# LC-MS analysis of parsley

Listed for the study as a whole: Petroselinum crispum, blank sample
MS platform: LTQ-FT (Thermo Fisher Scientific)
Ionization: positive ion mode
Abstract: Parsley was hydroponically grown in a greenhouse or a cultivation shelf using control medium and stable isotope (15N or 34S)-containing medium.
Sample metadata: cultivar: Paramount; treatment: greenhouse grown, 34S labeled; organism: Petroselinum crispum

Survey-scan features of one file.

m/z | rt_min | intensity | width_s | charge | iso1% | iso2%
946.4865 | 42.93 | 3.7e4 | 14 | 1 | 40 | -
460.2756 | 42.96 | 4.9e4 | 14 | - | - | -
591.3594 | 42.96 | 3.7e4 | 14 | 1 | 26 | -
549.2418 | 42.96 | 3.5e4 | 16 | 1 | 33 | -
581.5756 | 42.96 | 2.9e4 | 14 | - | - | -
480.4341 | 42.96 | 2.1e4 | 12 | - | - | -
295.1025 | 42.99 | 3.9e4 | 22 | - | - | -
566.2813 | 42.99 | 3.0e4 | 14 | - | - | -
513.2545 | 42.99 | 2.8e4 | 16 | 1 | 28 | -
508.2757 | 42.99 | 2.4e4 | 22 | 1 | 26 | -
445.2071 | 43.06 | 4.8e4 | 26 | 1 | 25 | -
283.1541 | 43.06 | 3.7e4 | 28 | 1 | 17 | -
942.4559 | 43.06 | 3.2e4 | 20 | 1 | 48 | -
581.1506 | 43.13 | 8.5e4 | 14 | 1 | 27 | -
784.4547 | 43.13 | 4.9e4 | 12 | 1 | 33 | -
704.2559 | 43.13 | 3.8e4 | 12 | 1 | 36 | -
499.1814 | 43.13 | 2.8e4 | 12 | 1 | 25 | 50
681.3698 | 43.13 | 2.4e4 | 12 | 1 | 26 | -
526.2498 | 43.13 | 2.1e4 | 27 | - | - | -
716.4072 | 43.13 | 2.0e4 | 12 | 1 | 44 | -
606.2396 | 43.16 | 3.5e4 | 12 | 1 | 30 | -
1000.4414 | 43.19 | 3.8e4 | 12 | 1 | 47 | -
341.1384 | 43.19 | 2.5e4 | 10 | 1 | 36 | -
738.3767 | 43.23 | 2.5e4 | 14 | 1 | 32 | -
366.2125 | 43.23 | 2.1e4 | 14 | - | - | -
404.1553 | 43.26 | 8.9e4 | 21 | 1 | 23 | -
610.2346 | 43.26 | 6.2e4 | 26 | 1 | 22 | -
411.1288 | 43.26 | 3.9e4 | 13 | - | - | -
827.2252 | 43.26 | 3.5e4 | 14 | 1 | 40 | -
393.1183 | 43.26 | 2.5e4 | 7 | 1 | 33 | -
369.1182 | 43.29 | 1.0e5 | 21 | 1 | 16 | -
429.1394 | 43.29 | 7.9e4 | 15 | 1 | 24 | -
1058.4256 | 43.29 | 3.9e4 | 11 | 1 | 50 | 20
699.2809 | 43.29 | 3.4e4 | 11 | 1 | 44 | -
650.0085 | 43.29 | 2.6e4 | 15 | - | - | -
482.2238 | 43.29 | 2.4e4 | 15 | - | - | -
1128.4148 | 43.29 | 2.2e4 | 11 | 1 | 61 | -
780.2932 | 43.29 | 2.1e4 | 15 | 1 | 45 | -
412.2180 | 43.32 | 3.7e4 | 19 | - | - | -
406.2439 | 43.32 | 3.1e4 | 15 | 1 | 21 | -
643.3177 | 43.35 | 7.9e4 | 22 | - | - | -
395.1914 | 43.35 | 4.2e4 | 19 | 1 | 17 | -
861.4340 | 43.35 | 3.7e4 | 55 | 1 | 59 | 16
581.5864 | 43.35 | 3.5e4 | 15 | - | - | -
526.1976 | 43.35 | 3.4e4 | 15 | - | - | -
307.1022 | 43.35 | 2.9e4 | 7 | - | - | -
613.8963 | 43.35 | 2.7e4 | 17 | - | - | -
480.4386 | 43.35 | 2.5e4 | 15 | - | - | -
377.1808 | 43.35 | 2.4e4 | 11 | - | - | -
690.6222 | 43.35 | 2.4e4 | 17 | - | - | -
552.5008 | 43.35 | 2.1e4 | 16 | - | - | -
344.2099 | 43.38 | 7.3e4 | 16 | 1 | 13 | -
475.2178 | 43.38 | 4.8e4 | 20 | 1 | 25 | -
979.2737 | 43.38 | 4.3e4 | 13 | 1 | 48 | -
660.3449 | 43.38 | 3.4e4 | 20 | - | - | -
548.3103 | 43.41 | 9.1e4 | 14 | 1 | 18 | -
695.2493 | 43.41 | 3.1e4 | 12 | 1 | 30 | -
551.1401 | 43.41 | 2.6e4 | 14 | 1 | 30 | -
309.1730 | 43.41 | 2.4e4 | 12 | - | - | -
525.2344 | 43.41 | 2.3e4 | 16 | 1 | 27 | -
541.2083 | 43.44 | 7.7e4 | 14 | 1 | 23 | 10
616.2606 | 43.44 | 6.5e4 | 14 | 1 | 26 | -
697.2449 | 43.44 | 4.4e4 | 14 | 1 | 40 | -
441.2332 | 43.44 | 3.9e4 | 14 | - | - | -
464.1766 | 43.44 | 3.3e4 | 16 | - | - | -
581.5565 | 43.44 | 3.2e4 | 11 | - | - | -
638.2297 | 43.44 | 3.0e4 | 14 | - | - | -
649.9721 | 43.44 | 2.8e4 | 9 | - | - | -
480.4207 | 43.44 | 2.0e4 | 12 | - | - | -
444.2807 | 43.47 | 7.3e4 | 13 | 1 | 21 | -
539.3431 | 43.47 | 4.3e4 | 82 | - | - | -
526.1821 | 43.47 | 3.9e4 | 18 | - | - | -
653.2824 | 43.47 | 3.7e4 | 18 | 1 | 35 | -
613.8771 | 43.47 | 3.3e4 | 14 | - | - | -
547.3331 | 43.47 | 3.3e4 | 15 | 1 | 33 | -
649.9807 | 43.47 | 2.9e4 | 18 | - | - | -
480.4285 | 43.47 | 2.7e4 | 14 | - | - | -
1104.9482 | 43.47 | 2.1e4 | 15 | - | - | -
437.1786 | 43.50 | 9.5e4 | 18 | 1 | 15 | -
307.1024 | 43.50 | 9.1e4 | 16 | - | - | -
540.2445 | 43.50 | 7.6e4 | 14 | 1 | 26 | -
581.5682 | 43.50 | 4.2e4 | 14 | - | - | -
450.1972 | 43.50 | 4.0e4 | 24 | 1 | 21 | -
649.9934 | 43.50 | 3.9e4 | 39 | - | - | -
641.1720 | 43.50 | 3.8e4 | 15 | 1 | 27 | -
876.4445 | 43.50 | 2.9e4 | 30 | 1 | 32 | -
476.1765 | 43.50 | 2.6e4 | 20 | - | - | -
736.6509 | 43.50 | 2.6e4 | 14 | - | - | -
690.6138 | 43.50 | 2.3e4 | 32 | - | - | -
421.2047 | 43.50 | 2.3e4 | 13 | - | - | -
670.3656 | 43.50 | 2.2e4 | 15 | - | - | -
433.1707 | 43.53 | 3.0e4 | 20 | - | - | -
859.4182 | 43.53 | 2.8e4 | 30 | 1 | 34 | -
858.3780 | 43.53 | 2.3e4 | 18 | - | - | -
595.1667 | 43.53 | 2.3e4 | 15 | - | - | -
644.3213 | 43.53 | 2.2e4 | 22 | - | - | -
581.5884 | 43.56 | 2.9e4 | 8 | - | - | -
480.4432 | 43.56 | 2.2e4 | 15 | - | - | -
580.3366 | 43.56 | 2.1e4 | 13 | 1 | 30 | -
578.3573 | 43.59 | 1.0e5 | 13 | 1 | 20 | -
